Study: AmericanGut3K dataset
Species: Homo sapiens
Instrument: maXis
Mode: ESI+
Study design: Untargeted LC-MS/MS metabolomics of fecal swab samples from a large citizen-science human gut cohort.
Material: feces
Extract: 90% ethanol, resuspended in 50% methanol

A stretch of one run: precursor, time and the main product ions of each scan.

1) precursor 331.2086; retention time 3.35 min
peak_mz,norm. int.
141.168,7.1
178.997,4.2
209.108,5.0
227.199,11.3
235.064,4.6
241.164,6.9
263.061,5.9
264.031,4.6
266.874,5.3
275.085,6.3
281.966,7.8
295.857,5.2
329.201,6.7
331.210,100.0

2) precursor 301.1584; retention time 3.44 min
peak_mz,norm. int.
82.063,8.4
150.939,11.1
195.124,8.4
212.949,5.0
253.259,6.2
255.162,6.8
299.143,7.4
301.163,100.0

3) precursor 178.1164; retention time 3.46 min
peak_mz,norm. int.
101.001,29.4
112.992,16.7
119.051,100.0
144.987,22.5
147.012,24.5
148.090,28.4
154.941,21.6
158.978,17.6
159.963,29.4
167.024,19.6
167.076,31.4

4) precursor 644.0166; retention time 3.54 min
peak_mz,norm. int.
260.837,7.1
261.249,6.3
422.881,5.2
423.142,6.6
466.833,6.0
468.844,7.4
539.044,6.8
540.976,5.8
565.083,8.2
566.923,5.8
573.341,5.5
578.409,10.4
628.930,7.1
644.011,100.0

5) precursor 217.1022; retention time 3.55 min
peak_mz,norm. int.
99.986,7.5
133.930,5.2
141.037,10.4
151.938,7.2
151.966,9.5
176.957,6.4
190.027,5.8
194.007,6.4
199.189,9.0
213.006,10.1
215.124,9.5
217.104,100.0

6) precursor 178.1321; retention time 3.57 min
peak_mz,norm. int.
84.958,29.1
91.052,28.2
117.978,26.2
119.049,100.0
155.973,50.5
158.958,39.8
167.024,43.7

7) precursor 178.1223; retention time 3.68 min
peak_mz,norm. int.
119.048,12.4
135.963,8.2
143.079,7.7
146.962,7.7
158.079,6.3
167.020,4.4
178.124,100.0

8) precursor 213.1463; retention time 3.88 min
peak_mz,norm. int.
83.022,3.6
88.907,5.1
95.014,7.0
130.077,3.6
131.931,9.5
141.091,4.6
152.932,4.2
194.113,4.8
195.139,5.0
206.939,5.5
213.149,100.0

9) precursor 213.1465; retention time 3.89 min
peak_mz,norm. int.
95.083,6.6
109.027,6.9
131.929,8.5
143.995,6.3
155.972,6.6
167.965,10.1
193.041,6.9
195.123,5.8
201.089,6.9
208.973,6.3
213.145,100.0

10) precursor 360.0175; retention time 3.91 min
peak_mz,norm. int.
135.117,46.2
222.042,61.6
289.881,50.0
295.150,61.6
313.208,100.0
316.213,75.0
332.181,40.4
335.999,75.0
336.969,44.2
337.212,80.8
340.227,40.4
348.011,76.9
348.369,57.7
358.030,51.9

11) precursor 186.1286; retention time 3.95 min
peak_mz,norm. int.
75.025,9.5
79.024,5.7
89.041,6.2
93.037,12.1
120.049,5.2
127.098,7.2
129.074,4.8
145.104,17.2
163.115,100.0
164.117,10.2
167.101,5.9
181.125,60.7
181.952,5.2
186.131,12.1

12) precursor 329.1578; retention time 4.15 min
peak_mz,norm. int.
80.949,11.0
87.047,6.0
114.975,10.0
123.113,8.0
149.134,6.0
150.896,6.0
181.159,7.0
205.984,7.5
240.116,7.0
283.146,19.3
286.926,7.3
306.019,6.5
306.856,6.2
329.156,100.0

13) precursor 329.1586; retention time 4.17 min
peak_mz,norm. int.
116.994,8.7
127.041,6.1
161.005,7.6
169.075,6.8
209.133,8.9
212.055,7.1
225.109,6.3
232.076,6.8
268.988,7.9
283.152,13.2
284.157,8.4
305.092,7.1
311.132,9.5
329.156,100.0

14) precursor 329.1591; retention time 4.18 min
peak_mz,norm. int.
95.088,5.6
97.013,6.5
123.117,5.3
134.089,7.0
149.128,6.3
192.096,5.1
197.062,6.5
225.971,6.7
284.070,7.4
293.217,5.8
310.247,5.3
314.229,5.6
327.227,9.7
329.159,100.0

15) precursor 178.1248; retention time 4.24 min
peak_mz,norm. int.
117.072,5.1
119.049,20.1
131.971,8.4
178.123,100.0

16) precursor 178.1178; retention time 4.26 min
peak_mz,norm. int.
82.981,6.8
91.050,7.0
112.914,7.0
119.050,8.4
134.860,6.0
148.975,5.5
159.006,15.1
178.120,100.0

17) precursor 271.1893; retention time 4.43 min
peak_mz,norm. int.
144.080,8.6
148.023,9.5
184.932,6.6
185.137,6.6
189.119,5.7
192.912,8.0
197.101,6.0
226.009,6.9
244.100,9.5
247.017,9.2
266.982,10.6
269.208,17.0
271.187,100.0

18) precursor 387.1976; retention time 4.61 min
peak_mz,norm. int.
107.089,3.3
119.086,2.9
196.958,2.8
205.015,2.8
227.162,4.0
240.860,2.6
283.145,2.9
305.965,3.1
322.223,2.6
324.891,2.2
332.055,2.9
341.189,15.0
385.296,4.0
387.197,100.0

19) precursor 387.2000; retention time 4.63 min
peak_mz,norm. int.
158.072,4.3
172.949,3.3
176.892,5.7
241.060,3.7
247.931,4.3
263.082,4.6
322.867,5.4
327.154,4.4
342.196,7.2
343.257,4.8
385.198,5.0
385.339,3.9
387.199,100.0

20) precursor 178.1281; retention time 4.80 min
peak_mz,norm. int.
91.055,100.0
118.925,27.2
150.092,30.0

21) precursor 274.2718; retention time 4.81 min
peak_mz,norm. int.
84.030,96.0
88.076,46.0
96.966,58.0
117.999,62.0
183.195,80.0
205.042,100.0
223.081,40.0
231.144,62.0
243.165,56.0
251.923,34.0
256.263,72.0

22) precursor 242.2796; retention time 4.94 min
peak_mz,norm. int.
99.115,74.3
123.078,62.9
174.991,91.5
181.094,68.6
194.994,65.7
198.215,62.9
230.970,91.5
240.234,100.0

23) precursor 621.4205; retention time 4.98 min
peak_mz,norm. int.
243.941,13.0
245.937,19.6
246.920,12.4
247.933,13.2
287.951,18.3
331.954,15.0
393.971,19.0
413.976,13.4
455.982,13.0
475.992,17.3
477.991,20.0
540.003,43.5
558.014,21.2
621.417,100.0

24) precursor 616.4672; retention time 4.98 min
peak_mz,norm. int.
117.089,19.4
175.135,23.2
233.180,21.9
245.938,48.5
248.916,21.5
267.945,16.9
287.945,40.1
290.927,38.4
331.958,37.5
391.965,21.1
457.989,19.8
540.004,29.1
599.444,22.8
616.468,100.0

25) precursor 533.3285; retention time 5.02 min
peak_mz,norm. int.
213.058,4.3
243.030,4.3
293.981,8.2
296.943,5.1
380.169,3.9
408.469,4.7
449.084,5.1
490.017,3.7
513.351,4.1
531.013,4.1
531.288,4.7
533.326,100.0

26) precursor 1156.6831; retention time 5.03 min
peak_mz,norm. int.
212.167,13.7
214.083,13.6
356.227,11.5
425.241,11.7
443.250,18.0
488.273,20.5
538.320,19.7
556.331,14.6
601.354,12.8
669.429,14.9
858.486,12.5
945.524,16.9
946.527,13.4
1156.687,100.0

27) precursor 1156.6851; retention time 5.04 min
peak_mz,norm. int.
184.170,14.8
232.094,14.8
425.239,29.6
443.251,25.3
444.253,17.7
488.270,27.2
538.321,30.1
556.331,17.4
601.361,24.8
669.418,53.2
670.406,16.1
945.526,28.1
946.485,15.0
1156.681,100.0

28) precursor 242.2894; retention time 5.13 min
peak_mz,norm. int.
85.101,10.9
157.001,4.5
184.957,6.8
189.977,4.3
206.017,4.5
217.958,5.5
242.285,100.0

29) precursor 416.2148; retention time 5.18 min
peak_mz,norm. int.
119.085,100.0
120.089,13.2
135.080,15.1

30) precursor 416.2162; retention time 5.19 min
peak_mz,norm. int.
119.085,100.0
120.088,13.3
135.080,25.1

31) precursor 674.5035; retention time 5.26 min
peak_mz,norm. int.
117.090,31.5
124.996,18.2
175.137,32.1
261.177,13.3
425.306,14.4
465.349,26.5
535.201,16.6
536.781,11.6
537.817,17.7
657.467,26.5
670.470,12.2
671.292,13.8
672.206,19.9
674.513,100.0

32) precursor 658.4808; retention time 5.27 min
peak_mz,norm. int.
115.078,7.4
117.090,100.0
118.092,12.3
153.053,7.9
171.016,7.6
175.133,74.1
233.176,69.8
309.230,10.6
341.369,10.6
349.256,25.3
367.264,10.1
367.687,7.9
425.304,7.4
640.995,7.9

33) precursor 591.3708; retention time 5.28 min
peak_mz,norm. int.
116.884,9.9
131.080,5.9
170.086,6.4
260.918,6.4
287.036,7.9
304.905,5.9
311.154,6.2
314.196,7.4
331.203,5.9
475.279,5.9
545.058,7.2
545.389,5.9
547.025,5.9
591.371,100.0

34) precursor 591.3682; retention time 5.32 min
peak_mz,norm. int.
82.065,7.0
82.944,6.2
193.030,7.8
233.015,7.6
242.287,7.3
270.979,7.8
271.869,9.7
342.973,7.0
357.094,8.1
505.314,8.9
530.998,7.0
565.890,13.0
574.288,6.5
591.366,100.0

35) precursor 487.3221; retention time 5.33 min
peak_mz,norm. int.
120.973,10.0
163.061,7.2
191.180,6.6
201.012,7.8
383.159,7.2
383.313,11.9
410.173,5.9
420.174,7.5
437.182,6.2
445.430,10.0
460.200,7.8
484.984,6.6
485.282,14.7
487.320,100.0

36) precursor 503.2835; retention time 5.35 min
peak_mz,norm. int.
87.042,2.9
134.035,3.8
203.130,3.2
262.031,2.9
319.166,5.0
343.273,5.7
354.241,5.3
357.188,4.1
359.208,3.2
399.109,3.1
457.279,15.4
458.282,7.5
501.348,4.4
503.282,100.0

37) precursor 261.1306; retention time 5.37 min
peak_mz,norm. int.
126.970,9.9
143.047,7.6
165.169,10.9
259.110,7.9
261.133,100.0

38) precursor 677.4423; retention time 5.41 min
peak_mz,norm. int.
107.031,10.9
123.117,11.8
219.126,8.9
254.164,8.6
267.983,9.2
283.000,7.9
466.527,10.9
544.227,8.2
575.064,8.2
589.457,11.8
634.971,7.9
674.506,16.1
675.534,8.6
677.449,100.0

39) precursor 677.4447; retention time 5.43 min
peak_mz,norm. int.
101.062,7.4
117.092,13.0
136.926,7.6
291.214,5.9
377.181,5.3
437.217,7.9
472.360,8.1
584.193,6.4
585.049,7.1
597.442,9.7
619.415,6.6
661.545,10.7
675.473,6.6
677.442,100.0

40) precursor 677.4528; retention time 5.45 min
peak_mz,norm. int.
176.099,69.7
242.939,87.9
255.019,66.7
311.158,81.9
352.848,63.7
376.972,63.7
390.842,57.6
469.968,57.6
505.489,69.7
523.058,57.6
607.064,51.5
665.286,100.0
674.524,48.5

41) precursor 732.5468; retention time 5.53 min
peak_mz,norm. int.
115.015,19.4
117.090,46.0
175.130,32.4
189.114,14.4
243.001,19.4
333.198,19.4
349.259,14.4
367.270,25.9
371.849,14.4
580.152,13.7
621.997,15.1
645.993,17.3
729.182,16.6
732.555,100.0

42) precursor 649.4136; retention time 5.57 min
peak_mz,norm. int.
296.874,4.6
312.772,4.8
339.227,3.6
343.005,4.0
429.189,4.0
432.167,4.4
566.954,3.6
603.385,5.4
605.244,3.4
605.408,3.4
646.157,7.8
647.385,4.4
647.759,5.0
649.414,100.0

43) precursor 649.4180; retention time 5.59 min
peak_mz,norm. int.
155.012,5.2
238.824,4.7
321.155,3.3
326.276,4.5
330.168,4.4
437.195,3.8
490.440,4.2
547.251,5.6
581.006,3.3
603.426,7.7
612.975,5.1
630.275,4.5
647.178,3.5
649.417,100.0

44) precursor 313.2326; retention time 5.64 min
peak_mz,norm. int.
85.067,7.5
125.097,11.7
151.116,7.5
178.083,13.0
187.113,9.1
197.115,5.8
207.042,7.8
211.994,9.1
225.078,7.8
237.049,7.1
289.166,12.3
295.229,13.6
313.237,100.0

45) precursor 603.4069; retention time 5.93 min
peak_mz,norm. int.
163.027,9.5
204.989,9.5
244.016,6.4
325.206,9.8
365.095,5.4
474.299,6.8
476.775,5.4
509.340,7.1
536.737,7.5
548.537,10.8
561.364,6.1
576.429,5.8
600.854,5.8
603.412,100.0

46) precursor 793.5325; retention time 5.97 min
peak_mz,norm. int.
169.999,9.8
290.183,9.8
328.178,5.8
387.716,5.8
407.157,9.3
471.011,9.3
501.095,5.8
708.520,5.6
711.618,7.7
712.746,8.7
727.943,10.6
790.082,6.6
791.926,7.7
793.529,100.0

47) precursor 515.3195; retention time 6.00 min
peak_mz,norm. int.
140.079,6.2
160.075,9.8
163.091,8.0
164.920,8.6
178.992,7.7
235.960,7.1
251.165,6.5
313.077,8.0
322.234,8.9
470.331,7.4
471.939,8.0
497.002,10.1
497.215,7.7
515.323,100.0

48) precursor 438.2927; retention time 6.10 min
peak_mz,norm. int.
117.089,10.2
199.069,6.5
216.875,5.1
245.160,4.5
271.112,7.1
314.035,5.4
379.115,6.5
381.081,4.5
404.206,5.1
438.294,100.0

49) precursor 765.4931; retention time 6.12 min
peak_mz,norm. int.
191.004,5.2
233.181,7.3
299.177,8.0
339.224,5.4
395.171,4.2
520.684,4.5
520.977,11.0
523.276,4.7
623.495,6.3
661.454,4.2
701.035,6.6
720.497,5.9
749.110,6.6
765.497,100.0

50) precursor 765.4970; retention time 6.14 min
peak_mz,norm. int.
87.044,10.7
99.079,9.3
175.091,8.3
265.034,7.0
279.062,9.3
309.987,8.3
322.692,9.0
405.247,6.7
476.995,7.7
545.580,12.0
571.898,6.7
700.356,7.0
719.484,6.7
765.494,100.0

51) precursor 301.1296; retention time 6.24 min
peak_mz,norm. int.
80.944,50.0
134.069,57.1
157.122,57.1
179.184,37.5
187.022,57.1
199.984,71.4
235.006,37.5
240.269,39.3
242.091,50.0
245.080,100.0
262.091,55.4
284.286,37.5
299.064,55.4
299.154,37.5

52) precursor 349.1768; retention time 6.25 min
peak_mz,norm. int.
181.042,6.2
181.090,7.1
207.980,6.2
288.705,6.8
289.184,5.9
291.105,7.7
293.172,6.8
316.141,8.3
331.257,5.3
343.667,5.0
346.339,5.9
347.139,5.9
347.172,14.8
349.181,100.0

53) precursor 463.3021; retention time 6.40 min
peak_mz,norm. int.
103.089,8.1
120.082,9.2
129.970,8.3
161.079,8.1
194.984,7.8
199.092,6.7
225.233,8.9
238.951,6.1
281.057,5.8
376.174,6.9
407.220,9.2
440.856,8.9
441.968,5.8
463.306,100.0

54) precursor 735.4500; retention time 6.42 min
peak_mz,norm. int.
87.041,7.0
213.163,6.7
469.210,7.6
477.981,7.0
531.321,7.3
547.326,10.3
563.257,10.0
631.410,7.0
689.454,11.9
690.459,7.0
691.432,6.4
732.517,6.4
733.550,7.9
735.448,100.0

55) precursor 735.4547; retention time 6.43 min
peak_mz,norm. int.
87.044,7.9
164.924,7.1
220.125,8.2
299.143,7.6
323.256,9.6
407.130,7.1
473.269,7.1
573.300,8.5
643.430,7.4
689.457,13.4
695.517,7.9
732.496,8.5
733.530,7.9
735.448,100.0

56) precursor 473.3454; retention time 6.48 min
peak_mz,norm. int.
89.057,9.2
163.143,9.5
175.097,7.1
175.132,7.8
242.287,6.8
251.047,31.0
296.123,8.5
305.201,7.5
307.107,21.8
363.140,7.8
363.175,31.6
419.235,18.4
436.216,14.6
473.342,100.0

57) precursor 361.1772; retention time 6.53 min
peak_mz,norm. int.
85.099,4.0
138.906,9.1
187.144,7.7
195.127,4.7
203.882,4.0
265.250,4.0
276.949,4.0
339.239,4.2
341.257,8.8
357.150,4.0
359.190,8.4
359.256,10.9
359.354,6.0
361.178,100.0

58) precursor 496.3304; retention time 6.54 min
peak_mz,norm. int.
99.076,8.4
117.088,15.8
177.109,7.4
215.148,9.0
248.108,8.7
261.129,6.5
381.187,7.7
381.376,9.0
389.018,8.1
459.848,6.8
486.831,5.9
494.328,6.5
494.528,6.8
496.332,100.0

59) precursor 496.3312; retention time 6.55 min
peak_mz,norm. int.
84.049,5.6
115.075,14.6
117.088,6.8
154.080,6.8
156.944,9.2
166.090,11.1
186.120,6.8
219.172,5.4
371.244,6.8
398.992,7.3
415.357,6.1
452.024,5.6
486.329,9.2
496.332,100.0

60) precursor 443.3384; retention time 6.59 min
peak_mz,norm. int.
100.074,6.2
181.086,4.4
222.929,5.8
295.167,5.0
315.183,4.2
351.293,6.5
382.847,4.8
399.233,4.0
404.483,6.3
423.925,4.6
426.318,3.8
440.851,5.6
441.252,3.8
443.334,100.0

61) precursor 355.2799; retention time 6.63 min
peak_mz,norm. int.
117.077,9.3
129.076,6.8
132.092,7.1
150.139,5.7
157.106,8.2
220.172,9.8
296.286,8.4
310.318,6.5
331.301,19.3
332.303,9.0
333.314,8.7
349.310,4.9
353.233,4.6
355.284,100.0

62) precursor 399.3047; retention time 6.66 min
peak_mz,norm. int.
133.970,5.3
161.120,5.1
184.961,5.6
296.295,5.3
297.300,4.8
299.148,6.0
307.173,8.9
313.143,6.0
376.014,7.7
379.311,5.1
396.839,5.3
396.994,4.1
397.235,5.6
399.304,100.0

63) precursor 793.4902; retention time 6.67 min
peak_mz,norm. int.
87.042,5.8
184.923,7.7
233.174,5.6
341.831,4.8
385.068,5.8
747.491,36.7
748.470,10.9
750.504,5.8
757.255,4.8
766.492,6.5
776.029,4.8
789.555,15.9
790.563,6.5
793.498,100.0

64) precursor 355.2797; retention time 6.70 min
peak_mz,norm. int.
90.949,4.4
106.072,4.9
149.096,4.4
189.054,4.7
231.146,5.4
241.092,6.4
247.189,4.2
296.159,5.3
296.869,4.1
331.275,4.2
331.311,4.4
331.864,4.9
332.299,11.4
355.282,100.0

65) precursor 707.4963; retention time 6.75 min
peak_mz,norm. int.
133.087,7.5
226.952,5.1
261.055,4.4
313.262,5.3
356.298,4.4
405.209,5.3
421.833,4.9
525.285,4.6
528.820,5.8
538.302,4.6
583.314,5.6
594.495,5.3
651.091,5.3
707.495,100.0

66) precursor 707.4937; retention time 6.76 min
peak_mz,norm. int.
156.097,6.6
332.733,8.4
356.294,5.6
462.996,6.2
537.274,5.9
549.114,5.3
663.851,7.5
664.018,5.0
704.539,5.3
705.532,5.6
707.496,100.0

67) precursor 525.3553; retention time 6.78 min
peak_mz,norm. int.
117.091,55.6
145.117,26.8
177.111,29.6
210.898,25.0
215.048,23.2
221.151,21.3
233.043,22.2
316.948,33.3
327.203,100.0
331.224,22.2
341.172,23.2
466.254,23.2
506.339,23.2
509.409,74.1

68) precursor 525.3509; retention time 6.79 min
peak_mz,norm. int.
85.102,8.8
89.061,9.4
123.115,8.1
133.084,11.9
173.080,7.8
191.083,7.2
261.151,15.1
327.209,40.7
351.024,8.5
389.000,8.5
506.332,11.3
509.404,27.0
510.416,7.5
525.358,100.0

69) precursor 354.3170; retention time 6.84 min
peak_mz,norm. int.
75.026,57.1
77.007,58.9
99.065,50.0
107.087,51.8
118.075,58.9
121.072,50.0
215.145,48.2
238.975,51.8
313.293,64.3
331.309,100.0
332.314,76.8
336.328,51.8
349.315,57.1
354.318,100.0

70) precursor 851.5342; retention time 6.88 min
peak_mz,norm. int.
237.066,5.9
323.244,5.0
524.474,5.4
541.829,3.9
631.353,5.9
634.396,4.6
643.451,6.0
747.503,15.3
800.805,4.1
805.529,18.2
808.939,4.1
847.582,12.7
848.596,8.8
851.538,100.0

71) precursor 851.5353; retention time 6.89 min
peak_mz,norm. int.
87.044,6.5
177.110,5.4
198.122,4.8
314.017,5.0
387.272,6.9
429.227,5.5
707.669,6.3
747.476,5.0
805.466,4.8
805.520,14.3
811.018,5.4
847.580,7.6
849.081,5.9
851.531,100.0

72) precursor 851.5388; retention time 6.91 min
peak_mz,norm. int.
87.043,10.9
142.944,4.1
588.539,4.3
737.233,4.3
777.111,5.6
787.008,3.8
790.101,5.5
805.532,6.4
806.524,5.1
815.032,3.8
817.260,3.9
847.570,5.1
849.086,5.8
851.531,100.0

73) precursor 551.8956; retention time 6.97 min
peak_mz,norm. int.
175.132,100.0
177.117,45.1
186.105,56.9
197.013,51.0
233.172,62.7
241.045,47.1
311.234,47.1
327.277,47.1
359.785,56.9
433.218,45.1
492.822,56.9
528.342,47.1
549.351,47.1
549.428,45.1

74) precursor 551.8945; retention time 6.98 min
peak_mz,norm. int.
99.080,31.5
117.093,100.0
132.099,32.9
175.129,42.5
186.125,63.0
204.151,30.1
215.049,34.3
215.146,32.9
431.178,34.3
496.184,47.9
496.524,41.1
512.999,43.8
543.375,30.1
543.865,49.3

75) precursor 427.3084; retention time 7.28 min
peak_mz,norm. int.
112.083,4.2
301.134,4.8
390.257,5.0
407.363,4.6
413.268,6.3
425.322,5.5
427.305,100.0

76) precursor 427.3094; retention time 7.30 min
peak_mz,norm. int.
83.084,3.2
137.138,3.4
336.793,2.1
379.236,2.8
392.356,3.0
409.297,3.4
425.315,2.7
427.305,100.0

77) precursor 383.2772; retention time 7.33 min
peak_mz,norm. int.
80.945,3.7
87.043,3.0
95.084,4.5
178.955,2.7
255.167,2.7
321.198,3.8
323.153,3.8
340.869,3.3
344.960,7.5
366.292,3.0
381.201,3.5
381.279,5.7
381.320,3.8
383.274,100.0

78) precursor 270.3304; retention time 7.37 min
peak_mz,norm. int.
85.102,100.0
107.071,21.2
115.958,23.1
153.121,23.1
188.114,26.0
199.163,30.8
233.229,27.9

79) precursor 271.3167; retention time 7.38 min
peak_mz,norm. int.
85.098,23.2
102.091,11.8
148.111,10.0
158.152,13.3
179.184,9.5
186.186,12.3
244.967,15.2
256.148,9.5
271.316,100.0

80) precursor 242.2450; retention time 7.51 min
peak_mz,norm. int.
85.102,23.7
123.118,9.2
135.082,9.8
224.165,6.8
224.250,9.2
242.246,100.0

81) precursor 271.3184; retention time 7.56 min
peak_mz,norm. int.
85.096,9.8
156.069,11.5
169.099,17.2
204.888,10.9
225.145,13.2
271.318,100.0

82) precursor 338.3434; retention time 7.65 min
peak_mz,norm. int.
83.085,8.4
84.079,7.5
97.098,7.8
137.127,7.2
154.132,8.6
167.147,10.4
177.164,7.8
184.169,8.6
234.081,8.6
240.239,8.1
265.256,7.2
321.306,10.7
321.325,10.1
338.346,100.0

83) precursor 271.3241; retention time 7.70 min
peak_mz,norm. int.
133.062,80.6
186.185,100.0
210.137,96.7
224.160,54.8

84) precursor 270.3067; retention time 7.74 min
peak_mz,norm. int.
85.101,100.0
106.041,29.8
187.997,35.1
225.774,36.8
254.250,43.8
258.180,63.2

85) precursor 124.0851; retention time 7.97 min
peak_mz,norm. int.
83.059,3.4
124.087,100.0

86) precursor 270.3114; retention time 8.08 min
peak_mz,norm. int.
85.100,12.1
125.965,5.1
155.093,5.6
156.010,12.9
181.103,7.9
235.168,5.9
241.148,5.3
270.315,100.0

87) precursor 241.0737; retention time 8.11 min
peak_mz,norm. int.
85.102,100.0
99.115,80.7
141.165,29.0
182.088,37.1
197.136,35.5
203.882,48.4
218.868,37.1
227.042,35.5

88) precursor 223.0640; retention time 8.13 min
peak_mz,norm. int.
132.962,8.5
155.974,9.6
156.981,11.6
166.977,10.4
177.053,10.8
180.983,8.1
190.998,27.4
192.003,12.0
196.976,25.1
200.972,29.7
201.978,8.1
207.033,13.5
209.011,18.5
223.066,100.0

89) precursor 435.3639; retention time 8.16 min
peak_mz,norm. int.
98.985,100.0
157.115,13.8
179.002,16.2
181.980,6.1
195.122,6.9
196.983,7.2
197.014,6.1
213.008,11.8
215.985,6.1
247.014,7.2
267.180,9.9
268.181,9.9
283.263,9.1
433.298,28.9

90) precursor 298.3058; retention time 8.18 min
peak_mz,norm. int.
83.088,43.2
85.100,70.2
116.104,48.6
152.072,73.0
250.067,83.8
251.209,100.0
279.232,67.6

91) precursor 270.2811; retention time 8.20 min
peak_mz,norm. int.
83.084,10.6
137.099,6.5
230.143,6.2
230.250,5.3
254.934,13.4
268.270,8.1
270.279,100.0
